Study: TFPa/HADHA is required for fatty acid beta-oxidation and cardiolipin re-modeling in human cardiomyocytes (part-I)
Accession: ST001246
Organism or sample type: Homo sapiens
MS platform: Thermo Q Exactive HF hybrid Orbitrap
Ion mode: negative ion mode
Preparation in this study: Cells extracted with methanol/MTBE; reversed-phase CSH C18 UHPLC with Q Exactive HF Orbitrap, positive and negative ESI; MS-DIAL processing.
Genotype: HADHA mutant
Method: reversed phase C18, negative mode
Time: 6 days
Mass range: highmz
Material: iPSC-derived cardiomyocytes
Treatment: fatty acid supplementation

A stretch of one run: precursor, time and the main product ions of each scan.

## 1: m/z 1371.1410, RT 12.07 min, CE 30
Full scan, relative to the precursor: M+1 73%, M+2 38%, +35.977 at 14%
mz:
131.089 181.057 304.232 304.268 383.114 397.654 617.059 628.092 1068.086 1239.031
INTENSITY:
190 191 699 203 178 171 176 222 188 999

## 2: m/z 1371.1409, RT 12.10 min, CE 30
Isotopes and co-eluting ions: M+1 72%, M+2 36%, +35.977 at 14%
mz:
131.089 170.174 304.247 427.681 477.391 984.756 1027.736 1238.068 1239.039
INTENSITY:
176 95 505 97 101 200 98 133 999

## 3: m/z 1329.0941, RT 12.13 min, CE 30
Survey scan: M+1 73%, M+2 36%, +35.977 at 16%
mz:
78.918 304.233 711.725 955.951 1008.038 1239.039
INTENSITY:
183 852 242 240 212 999

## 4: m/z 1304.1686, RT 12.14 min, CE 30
mz:
81.069 116.853 116.921 217.934 295.156 304.239 436.055 497.361 503.018 656.582 711.781
INTENSITY:
203 196 194 242 212 999 211 215 283 241 255

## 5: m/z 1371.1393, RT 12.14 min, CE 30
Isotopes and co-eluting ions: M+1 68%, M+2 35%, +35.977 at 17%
mz:
78.930 131.089 304.228 304.269 426.491 570.734 618.327 706.947 984.747 1239.036
INTENSITY:
112 188 284 233 144 137 133 140 224 999

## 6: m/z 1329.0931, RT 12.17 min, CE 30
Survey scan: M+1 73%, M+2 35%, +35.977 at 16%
mz:
146.022 153.198 216.171 217.809 304.216 304.256 337.885 371.731 662.095 711.836 743.761 1239.036
INTENSITY:
164 130 136 156 254 665 144 144 158 164 172 999

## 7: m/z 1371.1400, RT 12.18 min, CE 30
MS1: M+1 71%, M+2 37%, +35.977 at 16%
mz:
100.885 131.089 304.231 366.778 485.456 507.483 1239.038
INTENSITY:
149 305 659 174 183 180 999

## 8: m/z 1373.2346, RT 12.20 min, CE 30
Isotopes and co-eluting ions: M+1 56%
mz:
304.234 304.270 536.002 916.499
INTENSITY:
999 239 236 263

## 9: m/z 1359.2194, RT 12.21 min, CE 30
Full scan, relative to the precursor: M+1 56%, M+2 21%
mz:
106.084 120.005 152.132 304.226 304.265 397.237 403.745 660.141
INTENSITY:
424 388 374 848 999 386 435 455

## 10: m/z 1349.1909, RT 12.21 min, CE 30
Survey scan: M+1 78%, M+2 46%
mz:
95.910 124.088 146.999 177.149 293.315 304.230 304.271 511.668 711.638 745.659
INTENSITY:
291 266 277 314 267 999 637 308 361 335

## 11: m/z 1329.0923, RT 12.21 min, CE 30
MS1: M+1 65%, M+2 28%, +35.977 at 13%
mz:
157.200 224.074 304.239 304.275 304.760 340.028 455.758 711.656 818.073 1239.032
INTENSITY:
187 175 934 237 186 193 236 347 207 999

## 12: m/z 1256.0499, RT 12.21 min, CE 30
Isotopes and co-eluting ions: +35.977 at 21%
mz:
141.869 238.849 250.027 256.757 304.233 304.268 387.818 416.848 487.277 711.664 983.744 1069.326 1238.049
INTENSITY:
86 100 110 111 248 180 106 115 105 157 157 124 999

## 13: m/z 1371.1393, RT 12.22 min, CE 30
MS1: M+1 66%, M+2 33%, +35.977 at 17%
mz:
131.089 172.210 270.206 304.259 712.219 984.754 1239.047 1353.120
INTENSITY:
152 111 99 459 124 150 999 134

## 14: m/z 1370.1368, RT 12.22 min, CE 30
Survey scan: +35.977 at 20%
mz:
70.039 105.120 129.950 131.088 160.184 262.887 304.254 398.666 669.560 672.097 983.736 1238.035
INTENSITY:
125 135 117 220 126 124 540 131 137 133 206 999

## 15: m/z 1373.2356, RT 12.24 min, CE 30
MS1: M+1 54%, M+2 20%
mz:
72.906 140.879 304.242 916.092
INTENSITY:
154 187 999 222

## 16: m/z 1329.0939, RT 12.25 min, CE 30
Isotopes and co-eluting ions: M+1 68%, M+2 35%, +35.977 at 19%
mz:
88.006 118.099 304.227 304.262 328.727 1239.018
INTENSITY:
162 170 334 427 191 999

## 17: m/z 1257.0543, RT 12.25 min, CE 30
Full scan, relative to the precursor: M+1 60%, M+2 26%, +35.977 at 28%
mz:
85.094 93.862 292.754 304.250 712.623 984.746 1239.038
INTENSITY:
121 109 109 737 192 145 999

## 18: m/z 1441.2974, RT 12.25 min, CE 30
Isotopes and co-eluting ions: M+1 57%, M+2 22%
mz:
286.201 304.248 374.230 477.291 532.646 580.814 588.872 639.317 693.832 711.608 792.229
INTENSITY:
227 999 211 186 208 207 230 201 191 199 190

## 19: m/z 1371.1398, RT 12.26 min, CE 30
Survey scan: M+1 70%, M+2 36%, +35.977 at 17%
mz:
102.908 131.089 262.059 304.250 387.082 587.648 983.752 984.743 1238.025 1239.045
INTENSITY:
99 215 96 518 115 113 147 219 106 999

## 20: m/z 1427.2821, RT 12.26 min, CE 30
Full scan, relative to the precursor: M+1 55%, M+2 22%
mz:
227.064 279.291 304.243 393.747 560.622 582.668
INTENSITY:
183 153 999 156 234 163

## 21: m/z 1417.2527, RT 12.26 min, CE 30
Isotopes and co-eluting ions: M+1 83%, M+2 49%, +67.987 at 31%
mz:
76.013 96.923 248.156 304.261 565.987 995.634
INTENSITY:
372 340 454 999 402 453

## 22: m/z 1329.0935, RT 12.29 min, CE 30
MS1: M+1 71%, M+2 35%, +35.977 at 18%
mz:
97.920 121.912 180.002 304.262 1239.031 1250.798
INTENSITY:
176 219 170 371 999 207

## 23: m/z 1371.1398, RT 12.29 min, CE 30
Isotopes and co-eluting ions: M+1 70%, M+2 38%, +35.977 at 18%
mz:
131.088 152.073 212.995 304.234 403.464 428.181 593.098 712.124 844.296 984.742 1205.252 1239.045
INTENSITY:
202 114 95 502 120 113 126 119 100 121 118 999

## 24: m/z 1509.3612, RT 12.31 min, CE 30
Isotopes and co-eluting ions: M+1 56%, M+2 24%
mz:
77.339 85.883 100.627 132.165 162.664 171.124 304.250 364.019 398.232 807.304
INTENSITY:
169 164 146 173 180 169 999 156 191 188

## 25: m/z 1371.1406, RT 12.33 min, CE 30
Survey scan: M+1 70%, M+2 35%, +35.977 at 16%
mz:
304.253 571.466 635.533 695.027 1047.112 1081.578 1239.040
INTENSITY:
565 124 111 106 128 136 999

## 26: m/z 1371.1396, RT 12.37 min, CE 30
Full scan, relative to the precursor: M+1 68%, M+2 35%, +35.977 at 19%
mz:
131.089 252.130 295.684 304.266 480.395 825.353 984.738 1239.044
INTENSITY:
113 117 91 189 100 130 154 999

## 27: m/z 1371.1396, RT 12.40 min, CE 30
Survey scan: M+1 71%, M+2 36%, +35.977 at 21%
mz:
131.088 304.178 304.240 369.338 711.610 984.748 1239.023
INTENSITY:
246 165 959 173 177 226 999

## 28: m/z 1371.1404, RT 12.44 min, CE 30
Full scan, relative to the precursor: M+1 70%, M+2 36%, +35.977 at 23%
mz:
131.089 203.213 304.243 313.317 429.968 444.419 612.821 637.211 711.600 711.917 719.020 1239.047
INTENSITY:
209 226 999 171 192 193 228 194 258 198 223 363

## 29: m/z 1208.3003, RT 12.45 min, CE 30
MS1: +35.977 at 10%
mz:
290.220 304.228 304.265 343.098 358.810 487.340 509.683 598.009 1208.299
INTENSITY:
56 106 104 56 52 51 56 51 999

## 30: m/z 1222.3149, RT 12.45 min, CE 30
mz:
83.922 286.159 304.246 492.874 711.531 1222.318
INTENSITY:
68 76 312 91 89 999

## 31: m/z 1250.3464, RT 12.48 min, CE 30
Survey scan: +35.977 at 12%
mz:
95.991 117.928 297.898 304.226 304.265 318.740 331.135 527.078 532.003 590.869 711.576 715.768 771.957 1250.346
INTENSITY:
131 130 116 275 358 123 161 145 140 145 244 140 135 999

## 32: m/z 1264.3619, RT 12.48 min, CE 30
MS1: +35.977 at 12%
mz:
106.880 304.235 402.670 404.247 624.321 711.628 876.237 1049.126 1264.362
INTENSITY:
113 386 134 124 157 161 180 132 999
